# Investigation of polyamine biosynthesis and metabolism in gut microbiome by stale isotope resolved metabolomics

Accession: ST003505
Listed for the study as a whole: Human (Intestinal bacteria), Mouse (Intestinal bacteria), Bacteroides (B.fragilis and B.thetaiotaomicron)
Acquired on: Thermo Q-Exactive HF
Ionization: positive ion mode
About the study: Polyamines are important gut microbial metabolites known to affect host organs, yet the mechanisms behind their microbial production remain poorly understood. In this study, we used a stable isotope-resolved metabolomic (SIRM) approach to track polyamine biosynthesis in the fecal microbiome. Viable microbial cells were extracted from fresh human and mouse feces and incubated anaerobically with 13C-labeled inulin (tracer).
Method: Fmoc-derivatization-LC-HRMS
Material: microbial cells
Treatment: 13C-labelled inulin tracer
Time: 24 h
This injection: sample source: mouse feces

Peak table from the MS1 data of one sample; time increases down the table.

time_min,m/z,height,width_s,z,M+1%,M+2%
12.20,88.113,3.8e6,7,-,-,-
12.22,131.156,2.2e6,8,-,-,-
12.23,352.339,6.2e5,3,-,-,-
12.25,130.118,1.6e6,7,-,-,-
12.26,102.128,3.8e6,1,-,-,-
12.26,363.310,5.3e5,7,-,-,-
12.26,130.120,1.5e6,2,-,-,-
12.26,380.336,6.6e5,7,1,13,-
12.27,319.284,1.5e6,8,1,19,-
12.28,130.199,1.6e6,6,-,-,-
12.30,130.118,1.3e6,3,-,-,-
12.30,336.310,1.1e6,7,-,-,-
12.30,609.222,9.6e5,5,1,34,-
12.31,300.289,7.8e5,6,-,-,-
12.33,275.258,1.9e6,7,1,17,-
12.34,107.049,2.0e6,45,1,9,-
12.34,131.156,2.3e6,4,-,-,-
12.38,297.082,5.7e5,9,-,-,-
12.42,131.156,2.2e6,3,-,-,-
12.44,131.156,2.2e6,3,-,-,-
12.48,131.156,2.4e6,3,-,-,-
12.49,130.119,1.7e6,4,1,11,-
12.50,130.200,1.4e6,2,-,-,-
12.51,130.120,1.3e6,2,-,-,-
12.54,130.200,1.6e6,2,-,-,-
12.56,130.120,1.6e6,2,-,-,-
12.58,130.118,1.3e6,2,-,-,-
12.66,131.156,2.4e6,12,-,-,-
12.71,130.199,1.7e6,4,-,-,-
12.73,131.165,1.4e6,2,-,-,-
12.75,131.158,8.1e5,2,-,-,-
12.76,482.404,5.9e5,14,-,-,-
12.79,130.118,1.6e6,4,-,-,-
12.84,438.378,5.9e5,14,1,27,-
12.87,101.071,6.2e5,91,-,-,-
12.92,130.120,1.3e6,3,-,-,-
12.96,131.156,2.4e6,4,-,-,-
13.01,131.156,2.3e6,4,-,-,-
13.02,130.118,1.7e6,1,-,-,-
13.02,130.199,1.6e6,3,-,-,-
13.04,130.119,1.8e6,5,-,-,-
13.12,131.156,2.3e6,8,-,-,-
13.15,130.121,1.1e6,2,-,-,-
13.17,130.199,1.6e6,4,-,-,-
13.18,130.118,1.3e6,3,-,-,-
13.19,130.119,1.8e6,4,-,-,-
13.20,130.200,1.5e6,1,-,-,-
13.22,80.050,1.6e6,31,-,-,-
13.26,131.156,2.4e6,6,-,-,-
13.29,131.156,2.4e6,3,-,-,-
13.30,130.199,1.8e6,3,-,-,-
13.30,130.118,1.6e6,2,-,-,-
13.33,130.120,1.8e6,2,-,-,-
13.34,130.199,1.8e6,3,-,-,-
13.36,130.118,1.5e6,2,-,-,-
13.36,100.076,5.3e5,118,-,-,-
13.41,131.156,2.3e6,5,-,-,-
13.44,130.120,1.7e6,4,1,10,-
13.45,130.149,9.4e5,5,-,-,-
13.46,130.200,1.5e6,2,-,-,-
13.48,130.199,1.7e6,5,1,10,-
13.49,130.118,1.5e6,3,-,-,-
13.51,313.273,1.1e6,8,1,25,-
13.52,130.119,1.9e6,2,-,-,-
13.52,331.284,1.2e6,8,-,-,-
13.54,130.198,1.5e6,1,-,-,-
13.56,130.199,1.7e6,4,-,-,-
13.58,130.119,1.7e6,2,-,-,-
13.58,131.156,2.4e6,6,-,-,-
13.59,130.120,1.5e6,3,-,-,-
13.60,130.199,1.7e6,2,-,-,-
13.60,130.121,7.7e5,2,-,-,-
13.61,114.091,1.4e6,113,-,-,-
13.62,130.200,1.5e6,2,-,-,-
13.64,130.118,1.6e6,2,-,-,-
13.65,80.050,1.6e6,25,-,-,-
13.65,89.060,5.4e5,21,-,-,-
13.67,130.118,1.5e6,2,-,-,-
13.69,130.200,1.4e6,2,-,-,-
13.70,130.119,1.8e6,5,-,-,-
13.71,812.368,7.1e5,8,1,66,70
13.73,130.199,1.7e6,6,1,11,-
13.79,130.166,2.6e6,1,-,-,-
13.79,391.283,1.0e6,24,1,31,-
13.84,101.060,5.7e5,8,-,-,-
13.91,130.119,1.9e6,2,-,-,-
13.95,101.060,6.1e5,14,-,-,-
13.96,131.156,2.4e6,3,-,-,-
13.97,371.100,6.0e5,14,-,-,-
14.00,130.199,2.0e6,2,-,-,-
14.00,131.156,2.3e6,6,-,-,-
14.01,408.307,6.7e5,8,-,-,-
14.01,209.153,6.6e5,9,-,-,-
14.03,228.195,1.0e6,8,-,-,-
14.03,208.169,5.4e5,7,-,-,-
14.04,226.180,2.8e6,9,-,-,-
14.04,130.199,1.8e6,4,-,-,-
14.06,130.120,1.6e6,7,-,-,-
14.08,130.118,1.6e6,2,-,-,-
14.10,80.050,1.5e6,14,-,-,-
14.10,130.119,1.9e6,2,-,-,-
14.12,130.199,1.8e6,5,-,-,-
14.19,130.118,1.4e6,2,1,11,-
14.19,130.198,1.2e6,1,-,-,-
14.20,130.119,2.0e6,8,-,-,-
14.22,131.156,2.4e6,6,-,-,-
14.22,130.199,1.8e6,2,-,-,-
14.23,338.341,2.5e6,19,1,29,-
14.23,130.118,1.5e6,2,-,-,-
14.33,131.156,2.3e6,5,-,-,-
14.36,130.199,1.7e6,7,-,-,-
14.36,101.060,5.9e5,23,-,-,-
14.37,130.118,1.1e6,2,-,-,-
14.39,128.143,1.4e6,6,-,-,-
14.39,408.308,6.4e5,10,-,-,-
14.39,130.120,1.4e6,1,-,-,-
14.40,244.190,1.8e6,10,-,-,-
14.42,226.180,2.7e6,10,-,-,-
14.42,228.195,2.5e6,10,1,16,-
14.42,131.156,2.4e6,4,-,-,-
14.42,209.153,5.7e5,9,-,-,-
14.46,130.119,1.7e6,3,1,11,-
14.48,130.120,1.7e6,2,1,11,-
14.49,131.156,2.4e6,2,-,-,-
14.49,130.199,2.1e6,3,-,-,-
14.51,130.166,3.2e6,1,1,9,-
14.51,130.119,1.9e6,5,-,-,-
14.51,130.168,1.2e6,3,-,-,-
14.51,130.169,1.1e6,2,-,-,-
14.51,131.166,5.9e5,2,-,-,-
14.51,80.050,1.5e6,17,-,-,-
14.57,131.156,2.4e6,4,-,-,-
14.57,352.339,5.9e5,11,-,-,-
14.60,99.081,7.8e5,41,-,-,-
14.60,101.060,5.9e5,34,-,-,-
14.61,130.199,1.7e6,5,1,10,-
14.62,131.156,2.4e6,7,-,-,-
14.62,130.118,1.3e6,3,-,-,-
14.67,130.119,1.9e6,7,-,-,-
14.67,80.050,1.5e6,21,-,-,-
14.68,384.346,5.5e5,17,-,-,-
14.71,130.174,5.7e5,2,-,-,-
14.74,130.200,1.5e6,1,-,-,-
14.76,131.156,2.5e6,5,-,-,-
14.76,130.198,1.8e6,2,-,-,-
14.76,130.118,1.2e6,2,-,-,-
14.78,130.120,1.7e6,2,1,9,-
14.81,406.252,1.1e6,9,1,32,-
14.82,130.199,1.6e6,5,-,-,-
14.82,130.118,1.6e6,3,-,-,-
14.85,130.119,1.7e6,2,-,-,-
14.90,370.128,5.1e5,26,-,-,-
14.91,131.156,2.3e6,7,-,-,-
14.95,130.120,1.9e6,6,1,11,-
14.97,80.050,1.6e6,16,-,-,-
15.00,131.156,2.2e6,2,-,-,-
15.01,130.166,3.0e6,1,-,-,-
15.06,130.198,1.8e6,3,-,-,-
15.09,130.119,1.6e6,3,-,-,-
15.11,130.119,1.7e6,2,-,-,-
15.12,130.144,7.4e5,2,-,-,-
15.15,130.198,1.7e6,3,-,-,-
15.16,130.119,1.9e6,2,-,-,-
15.16,389.362,7.2e5,19,-,-,-
15.16,101.060,5.5e5,7,-,-,-
15.25,130.119,1.9e6,2,1,9,-
15.25,130.200,1.3e6,3,-,-,-
15.27,131.156,2.3e6,2,-,-,-
15.30,130.121,9.7e5,3,-,-,-
15.30,130.199,1.9e6,6,1,11,-
15.35,100.076,6.1e5,76,-,-,-
15.37,131.156,2.4e6,2,-,-,-
15.37,130.200,1.9e6,2,-,-,-
15.38,130.198,1.7e6,2,-,-,-
15.38,88.112,3.8e6,2,-,-,-
15.42,131.156,2.5e6,2,-,-,-
15.42,80.050,1.5e6,22,1,6,-
15.45,131.156,2.4e6,5,-,-,-
15.46,130.199,1.8e6,7,-,-,-
15.50,130.118,1.7e6,3,1,13,-
15.52,130.120,1.9e6,2,1,11,-
15.53,130.199,2.0e6,2,1,9,-
15.54,310.310,1.0e6,9,1,17,-
15.54,130.198,1.8e6,2,1,10,-
15.55,130.119,1.9e6,2,-,-,-
15.60,124.087,2.0e6,171,-,-,-
15.69,131.156,2.3e6,3,-,-,-
15.70,80.050,1.5e6,13,-,-,-
15.70,101.071,7.9e5,190,-,-,-
15.73,131.156,2.4e6,3,-,-,-
15.74,130.177,5.5e5,2,-,-,-
15.74,130.324,5.3e5,4,-,-,-
15.75,130.119,1.6e6,2,-,-,-
15.76,131.156,2.3e6,2,-,-,-
15.81,130.197,1.2e6,2,-,-,-
15.81,130.120,1.9e6,2,-,-,-
15.82,284.294,5.3e5,11,-,-,-
15.83,131.156,2.3e6,7,-,-,-
15.83,130.120,1.6e6,2,-,-,-
15.83,130.198,1.8e6,3,-,-,-
15.85,361.330,6.8e5,9,-,-,-
15.88,295.287,5.7e5,6,-,-,-
15.92,101.060,6.6e5,31,-,-,-
15.94,130.118,1.7e6,3,-,-,-
15.98,130.119,1.8e6,1,1,10,-
16.00,130.120,1.4e6,2,-,-,-
16.01,130.199,1.9e6,4,-,-,-
16.02,131.156,2.5e6,4,-,-,-
16.04,130.119,1.9e6,3,-,-,-
16.05,130.175,8.7e5,2,-,-,-
16.05,130.142,6.5e5,3,-,-,-
16.06,336.325,8.3e5,12,-,-,-
16.06,359.315,8.1e5,11,-,-,-
16.07,131.157,2.3e6,1,-,-,-
16.07,130.200,1.7e6,2,-,-,-
16.08,130.118,1.8e6,1,-,-,-
16.16,130.119,2.0e6,2,-,-,-
16.16,130.166,2.7e6,2,1,15,-
16.16,116.143,5.8e5,37,-,-,-
16.17,130.120,2.0e6,2,-,-,-
16.23,80.050,1.7e6,26,-,-,-
16.31,111.020,5.3e5,5,-,-,-
16.34,130.119,2.0e6,2,-,-,-
16.34,130.168,1.8e6,3,-,-,-
16.35,130.120,1.7e6,2,-,-,-
16.36,130.198,2.0e6,2,1,11,-
16.38,130.175,7.9e5,2,-,-,-
16.39,130.167,1.8e6,3,-,-,-
16.39,108.518,1.6e6,3,-,-,-
16.39,112.018,9.3e5,3,-,-,-
16.39,130.119,1.8e6,3,-,-,-
16.40,130.141,5.2e5,3,-,-,-
16.42,111.020,2.7e6,4,-,-,-
16.42,130.199,2.0e6,5,-,-,-
16.43,130.118,1.7e6,2,-,-,-
16.44,108.518,3.0e6,3,-,-,-
16.44,101.060,2.9e6,6,-,-,-
16.44,130.120,1.8e6,4,1,11,-
16.44,104.050,1.1e6,2,-,-,-
16.46,112.018,1.7e6,1,-,-,-
16.47,90.507,7.1e5,2,-,-,-
16.47,101.060,3.3e6,2,-,-,-
16.47,118.086,9.0e5,54,-,-,-
16.48,130.119,1.6e6,2,-,-,-
16.48,130.198,1.3e6,4,1,15,-
16.48,114.091,2.4e6,16,-,-,-
16.50,88.005,1.5e6,6,-,-,-
16.50,130.171,5.1e5,10,-,-,-
16.51,97.010,9.7e5,9,-,-,-
16.51,119.957,6.7e5,10,-,-,-
16.52,89.060,2.3e6,9,-,-,-
16.52,130.119,1.7e6,3,-,-,-
16.52,104.050,1.2e6,4,-,-,-
16.52,89.002,6.8e5,5,-,-,-
16.52,135.970,6.4e5,10,-,-,-
16.52,98.962,1.9e6,11,-,-,-
16.52,138.980,1.8e6,11,-,-,-
16.52,88.005,1.8e6,6,-,-,-
16.52,143.959,1.3e6,12,-,-,-
16.52,133.975,1.2e6,10,-,-,-
16.52,247.166,9.3e5,78,-,-,-
16.52,88.504,6.4e5,11,-,-,-
16.53,140.975,7.5e5,9,-,-,-
16.54,165.991,2.1e6,10,-,-,-
16.54,130.199,1.7e6,5,-,-,-
16.54,101.509,1.4e6,10,-,-,-
16.54,184.985,1.3e6,11,-,-,-
16.54,156.990,1.2e6,8,-,-,-
16.54,82.538,1.2e6,1,-,-,-
16.54,118.065,1.2e6,27,-,-,-
16.54,184.001,1.1e6,10,-,-,-
16.54,167.986,1.0e6,5,-,-,-
16.54,78.999,6.5e5,3,-,-,-
16.54,186.981,6.3e5,9,-,-,-
16.54,207.017,6.1e5,1,-,-,-
16.54,158.986,5.5e5,4,-,-,-
16.54,112.018,3.4e6,3,-,-,-
16.54,100.014,1.6e6,11,-,-,-
16.54,161.969,6.1e5,12,-,-,-
16.54,120.025,5.5e5,3,-,-,-
16.55,89.060,2.3e6,2,-,-,-
16.55,252.972,2.1e6,14,1,11,51
16.55,111.519,2.0e6,3,1,15,-
16.55,90.507,9.8e5,3,-,-,-
16.55,118.967,9.1e5,12,-,-,-
16.55,111.522,8.6e5,3,-,-,-
16.55,114.956,6.4e5,9,-,-,-
16.55,109.515,3.2e6,10,-,-,-
16.55,116.972,2.4e6,9,-,-,-
16.55,80.050,1.9e6,47,-,-,-
16.56,114.091,2.7e6,3,-,-,-
16.56,270.983,6.4e5,11,-,-,-
16.56,145.954,5.2e5,11,-,-,-
16.56,98.014,2.1e6,7,-,-,-
16.56,82.538,1.8e6,2,-,-,-
16.56,90.526,9.2e5,3,-,-,-
16.56,94.045,7.8e5,3,-,-,-
16.56,140.995,5.6e5,9,-,-,-
16.57,81.070,1.9e6,10,-,-,-
16.57,229.957,6.4e5,11,-,-,-
16.58,100.957,8.4e5,10,-,-,-
16.58,89.060,2.9e6,3,-,-,-
16.58,116.962,2.6e6,12,-,-,-
16.59,144.957,5.3e5,10,-,-,-
16.60,253.970,6.4e5,8,-,-,-
16.60,112.967,1.4e6,13,-,-,-
16.60,157.988,6.8e5,8,-,-,-
16.60,140.962,5.3e5,2,-,-,-
16.61,114.091,2.9e6,2,-,-,-
16.61,98.512,1.3e6,14,-,-,-
16.61,99.531,1.2e6,1,-,-,-
16.61,125.986,1.1e6,10,-,-,-
16.61,90.507,5.5e5,3,-,-,-
16.62,116.972,1.4e6,5,-,-,-
16.63,81.070,2.1e6,5,-,-,-
16.63,97.065,5.2e5,13,-,-,-
16.64,130.198,1.2e6,2,1,14,-
16.64,130.120,1.6e6,5,-,-,-
16.65,89.060,3.1e6,4,-,-,-
16.66,130.200,1.3e6,3,-,-,-
16.66,131.156,2.0e6,8,-,-,-
16.67,149.977,7.3e5,63,-,-,-
16.68,114.091,3.2e6,4,1,9,-
16.68,91.039,1.7e6,15,-,-,-
16.68,211.984,9.9e5,16,-,-,-
16.68,84.960,7.1e5,12,-,-,-
16.69,130.164,3.5e6,12,-,-,-
16.70,81.070,2.2e6,8,1,8,-
16.70,104.050,2.1e6,7,-,-,-
16.70,79.055,1.6e6,19,-,-,-
16.70,130.119,1.4e6,3,-,-,-
16.71,130.120,1.3e6,2,-,-,-
16.72,183.080,5.8e5,209,-,-,-
16.73,130.199,1.3e6,3,-,-,-
16.73,130.168,6.3e5,6,-,-,-
16.74,88.076,6.4e5,49,-,-,-
16.74,279.159,3.6e6,214,-,-,-
16.74,171.149,3.2e6,219,1,12,-
16.74,99.531,1.1e6,3,-,-,-
16.74,90.526,1.0e6,3,-,-,-
16.74,102.013,9.1e5,4,-,-,-
16.74,235.000,7.0e5,12,-,-,-
16.75,116.053,1.5e6,21,-,-,-
16.76,130.119,1.3e6,3,1,10,-
16.76,115.112,1.2e6,44,-,-,-
16.76,85.065,8.9e5,25,-,-,-
16.76,127.112,7.7e5,116,-,-,-
16.76,130.167,1.3e6,8,-,-,-
16.77,214.089,1.4e6,213,-,-,-
16.78,114.091,3.1e6,6,-,-,-
16.78,130.199,1.3e6,2,-,-,-
16.78,140.951,1.1e6,28,-,-,-
16.79,102.092,8.0e5,41,-,-,-
16.80,130.198,1.1e6,2,-,-,-
16.80,101.096,1.5e6,26,-,-,-
16.81,224.128,1.1e6,44,-,-,-
16.82,153.127,2.9e6,26,-,-,-
16.82,104.050,2.5e6,2,-,-,-
16.82,114.091,3.2e6,7,-,-,-
16.83,88.113,3.1e6,8,-,-,-
16.83,116.053,1.6e6,3,-,-,-
16.83,99.513,1.9e6,2,-,-,-
16.83,130.120,1.1e6,4,-,-,-
16.84,131.156,1.5e6,4,-,-,-
16.84,113.096,5.8e5,14,-,-,-
16.85,295.287,1.1e6,9,1,18,-
16.86,120.024,2.2e6,8,1,10,-
16.86,81.070,2.1e6,2,-,-,-
16.86,99.513,1.8e6,7,-,-,-
16.88,136.021,2.1e6,36,-,-,-
16.88,131.157,1.5e6,2,-,-,-
16.89,91.039,1.8e6,8,-,-,-
16.90,81.070,2.2e6,5,-,-,-
16.90,131.165,9.5e5,3,-,-,-
16.90,275.258,5.3e5,211,-,-,-
16.91,130.154,3.7e6,9,-,-,-
16.91,150.027,1.2e6,130,-,-,-
16.91,153.127,3.0e6,9,-,-,-
16.91,79.055,1.9e6,14,-,-,-
16.91,139.112,1.6e6,50,-,-,-
16.91,87.081,8.8e5,43,-,-,-
16.91,121.101,6.1e5,18,-,-,-
16.92,89.060,3.6e6,5,-,-,-
16.92,104.050,2.7e6,4,1,8,-
16.92,108.053,1.0e6,38,-,-,-
16.93,114.091,3.0e6,4,-,-,-
16.94,143.039,2.3e6,28,-,-,-
16.94,102.013,1.4e6,14,-,-,-
16.94,373.303,1.4e6,18,1,21,-
16.94,391.283,1.2e6,211,-,-,-
16.96,121.101,6.4e5,4,-,-,-
16.96,130.164,2.4e6,10,-,-,-
16.96,130.199,9.3e5,3,-,-,-
16.98,81.070,2.2e6,2,-,-,-
16.98,101.096,1.6e6,10,-,-,-
16.99,106.992,9.4e5,14,-,-,-
16.99,89.060,3.4e6,5,-,-,-
16.99,114.091,2.8e6,2,-,-,-
17.00,149.045,7.1e5,46,-,-,-
17.01,81.070,2.3e6,4,-,-,-
